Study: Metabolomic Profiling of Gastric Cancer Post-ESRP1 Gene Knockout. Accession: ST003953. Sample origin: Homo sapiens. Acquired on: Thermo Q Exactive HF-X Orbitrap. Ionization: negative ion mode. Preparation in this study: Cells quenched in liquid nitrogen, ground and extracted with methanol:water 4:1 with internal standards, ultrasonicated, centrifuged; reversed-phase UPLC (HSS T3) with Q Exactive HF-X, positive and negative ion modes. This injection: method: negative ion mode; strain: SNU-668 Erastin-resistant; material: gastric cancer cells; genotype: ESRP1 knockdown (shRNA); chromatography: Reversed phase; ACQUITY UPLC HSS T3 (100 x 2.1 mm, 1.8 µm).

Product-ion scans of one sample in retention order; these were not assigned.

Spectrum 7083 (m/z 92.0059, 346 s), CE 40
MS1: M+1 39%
m/e	int
52.9664	999

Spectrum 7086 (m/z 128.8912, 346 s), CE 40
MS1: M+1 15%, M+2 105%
m/e	int
128.8913	999
102.9877	17
61.9875	8
104.9426	6

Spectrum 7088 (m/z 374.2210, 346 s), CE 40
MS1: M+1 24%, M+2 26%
m/e	int
374.2223	999
303.1154	321
107.1226	270
155.9089	269
217.2126	251
135.0462	247
54.0177	246
124.0470	233

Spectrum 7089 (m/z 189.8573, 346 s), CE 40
m/e	int
143.8642	999
61.9872	174
145.8616	145
161.8755	138
189.8580	120
102.9478	57
144.8645	35
154.9139	30
143.8263	29
143.8847	16

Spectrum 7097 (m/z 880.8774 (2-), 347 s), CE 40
m/e	int
871.8690	999
872.3646	867
155.0455	611
784.8507	553
862.8727	414
785.3459	356
872.8552	342
736.3194	329
863.3320	316
785.8400	310
727.8238	239
727.3224	189
736.8296	170
398.2846	160
636.3894	153
179.1186	152
775.8318	150
469.3134	143
873.3866	138
863.8945	124
145.0975	124
662.3766	123
864.3445	114
214.1158	112
728.3499	104
327.2371	102
737.3197	100
193.0245	96

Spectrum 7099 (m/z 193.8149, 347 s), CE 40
m/e	int
160.8413	999
158.8459	97
61.9872	80
193.8148	36
164.9635	24
160.8179	19
160.8913	13
166.9613	12
165.9647	10

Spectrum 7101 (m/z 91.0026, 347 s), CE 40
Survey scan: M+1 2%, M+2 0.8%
m/e	int
83.3993	999
72.2680	910
53.4952	878

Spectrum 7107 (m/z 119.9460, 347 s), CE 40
m/e	int
61.9873	999
92.9587	407
76.9638	87
94.0264	43
119.9464	42

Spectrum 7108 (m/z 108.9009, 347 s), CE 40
m/e	int
108.9015	999
51.6682	789
80.4319	736

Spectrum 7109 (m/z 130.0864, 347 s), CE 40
m/e	int
130.0864	999
102.9880	374
61.9874	129

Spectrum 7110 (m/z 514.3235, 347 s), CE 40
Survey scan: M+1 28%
m/e	int
61.9872	999
303.1135	195
216.2279	104
86.9705	87

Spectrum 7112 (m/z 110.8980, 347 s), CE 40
m/e	int
110.8980	999
68.9941	757
69.9547	533
60.9805	444

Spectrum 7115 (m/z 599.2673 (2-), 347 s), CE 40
m/e	int
96.0080	999
155.0454	993
114.0186	678
581.2569	571
581.7594	307
572.2532	300
494.2307	271
211.0352	245
113.0341	226
179.1182	211
131.0449	202
214.1559	200
662.3813	183
590.2601	162
572.7595	157
874.4398	154
173.0560	151
445.7186	148
309.2266	147
123.0550	144
149.0346	136
469.3094	134
475.2368	131
475.7343	125
252.0622	118
327.2410	118
494.7255	115
193.0240	114

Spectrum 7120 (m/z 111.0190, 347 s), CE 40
m/e	int
111.0189	999
68.9946	158

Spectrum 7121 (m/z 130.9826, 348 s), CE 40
m/e	int
102.9879	999

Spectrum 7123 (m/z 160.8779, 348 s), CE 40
m/e	int
132.9804	999

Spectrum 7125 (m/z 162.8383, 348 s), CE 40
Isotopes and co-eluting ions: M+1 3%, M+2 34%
m/e	int
162.8385	999
162.9029	8

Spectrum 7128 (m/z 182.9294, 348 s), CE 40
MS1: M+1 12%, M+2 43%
m/e	int
61.9873	999
182.9294	542

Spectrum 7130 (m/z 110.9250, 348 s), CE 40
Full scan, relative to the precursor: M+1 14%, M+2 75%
m/e	int
110.9249	999
68.9948	64

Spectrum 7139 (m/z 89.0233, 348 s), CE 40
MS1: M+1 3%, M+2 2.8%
m/e	int
89.0233	999
71.0125	22
87.0076	21

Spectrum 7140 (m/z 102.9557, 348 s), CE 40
m/e	int
92.9580	999
60.3397	439
50.9600	361

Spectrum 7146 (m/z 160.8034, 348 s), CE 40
m/e	int
132.9805	999

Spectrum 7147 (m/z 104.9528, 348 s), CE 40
m/e	int
92.9591	999
94.9565	612
76.9634	598
61.1808	386
74.1292	355

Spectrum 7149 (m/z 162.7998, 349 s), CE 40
m/e	int
162.8384	999
162.9032	7
162.8884	6

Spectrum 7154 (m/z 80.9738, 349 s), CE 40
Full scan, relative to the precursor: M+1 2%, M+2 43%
m/e	int
50.8071	999
56.3967	955

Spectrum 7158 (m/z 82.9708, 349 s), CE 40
m/e	int
80.1397	999
62.7121	848
80.0847	749

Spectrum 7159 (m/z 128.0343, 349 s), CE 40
m/e	int
128.0336	999
72.0261	112
56.5743	105

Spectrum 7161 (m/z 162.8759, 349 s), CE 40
m/e	int
162.8384	999
162.8886	16

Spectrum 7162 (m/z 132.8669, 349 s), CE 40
m/e	int
132.8657	999
115.9194	64
92.0242	56
99.9247	47
107.0352	38

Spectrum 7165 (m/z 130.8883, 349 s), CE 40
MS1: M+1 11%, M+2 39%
m/e	int
130.8883	999
102.9874	18

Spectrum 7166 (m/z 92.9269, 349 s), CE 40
m/e	int
92.9269	999
57.4055	28
90.0993	25
55.8807	23
72.3306	22

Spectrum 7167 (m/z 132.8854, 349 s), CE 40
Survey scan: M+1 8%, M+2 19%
m/e	int
132.8860	999
92.0242	29
115.9194	20
107.0343	18
56.0455	13

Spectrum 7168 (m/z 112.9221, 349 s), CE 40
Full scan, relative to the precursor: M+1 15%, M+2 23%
m/e	int
112.9221	999
68.9943	114
62.2670	53
62.9589	49
74.8272	48

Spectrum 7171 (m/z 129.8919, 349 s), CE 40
m/e	int
129.8916	999
102.9871	188
61.9874	71

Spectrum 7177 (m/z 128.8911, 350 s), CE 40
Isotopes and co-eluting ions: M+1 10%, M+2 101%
m/e	int
128.8912	999
61.9872	14
102.9875	8
106.8643	6

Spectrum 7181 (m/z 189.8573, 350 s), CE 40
m/e	int
143.8642	999
61.9873	167
145.8618	132
189.8568	131
161.8746	129
102.9474	59
144.8645	28
143.9010	24
154.9144	18
139.9064	15
163.8720	15

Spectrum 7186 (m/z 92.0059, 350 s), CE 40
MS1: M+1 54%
m/e	int
57.5178	999

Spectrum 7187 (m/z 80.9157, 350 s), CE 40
m/e	int
80.9157	999
72.7974	11
62.6802	11

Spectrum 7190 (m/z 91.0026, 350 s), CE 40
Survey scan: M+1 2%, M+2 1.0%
m/e	int
87.9924	999

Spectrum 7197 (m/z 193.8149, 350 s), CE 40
m/e	int
160.8413	999
158.8458	97
61.9873	80
193.8150	46
164.9629	28
166.9601	13
165.9641	10

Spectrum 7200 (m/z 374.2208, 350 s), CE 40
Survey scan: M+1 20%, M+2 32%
m/e	int
155.9103	999
374.2239	847
65.9687	711
58.0377	584

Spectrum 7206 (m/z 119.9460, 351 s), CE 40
m/e	int
61.9872	999
92.9590	251
76.9635	46
93.9593	40
94.0292	34
119.9466	30
101.0690	28

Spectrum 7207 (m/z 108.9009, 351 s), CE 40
m/e	int
108.9007	999
98.6900	555

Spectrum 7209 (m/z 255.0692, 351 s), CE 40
m/e	int
140.9171	999
112.9222	360
255.0696	311
138.9200	192
96.9270	172
142.9143	149
219.8443	110
141.9175	89
191.1061	80
110.9247	66
139.9207	50
114.9190	49
113.9229	29
155.9877	27
98.9240	27
94.9299	26
128.8912	26
130.8880	21
97.9275	21
111.9254	13
140.9438	12
150.9450	12
104.9588	11
201.8336	11
61.9876	10
192.1126	10

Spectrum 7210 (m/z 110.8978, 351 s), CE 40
m/e	int
110.8982	999
68.9940	628
89.9678	500

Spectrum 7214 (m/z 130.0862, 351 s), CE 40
m/e	int
130.0862	999
102.9877	261
61.9873	219

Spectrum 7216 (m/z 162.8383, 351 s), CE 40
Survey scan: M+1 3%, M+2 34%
m/e	int
162.8383	999
162.8617	30
162.7883	12
162.9027	8

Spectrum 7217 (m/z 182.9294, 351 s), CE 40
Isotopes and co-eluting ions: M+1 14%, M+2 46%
m/e	int
61.9873	999
182.9295	562

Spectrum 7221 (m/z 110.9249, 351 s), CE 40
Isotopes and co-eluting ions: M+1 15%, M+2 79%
m/e	int
110.9247	999
68.9940	53

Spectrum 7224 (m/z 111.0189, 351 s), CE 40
m/e	int
111.0186	999
68.9944	356
60.9871	155

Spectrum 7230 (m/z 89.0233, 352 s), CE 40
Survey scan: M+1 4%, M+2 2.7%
m/e	int
89.0232	999
71.0126	28
87.0078	21
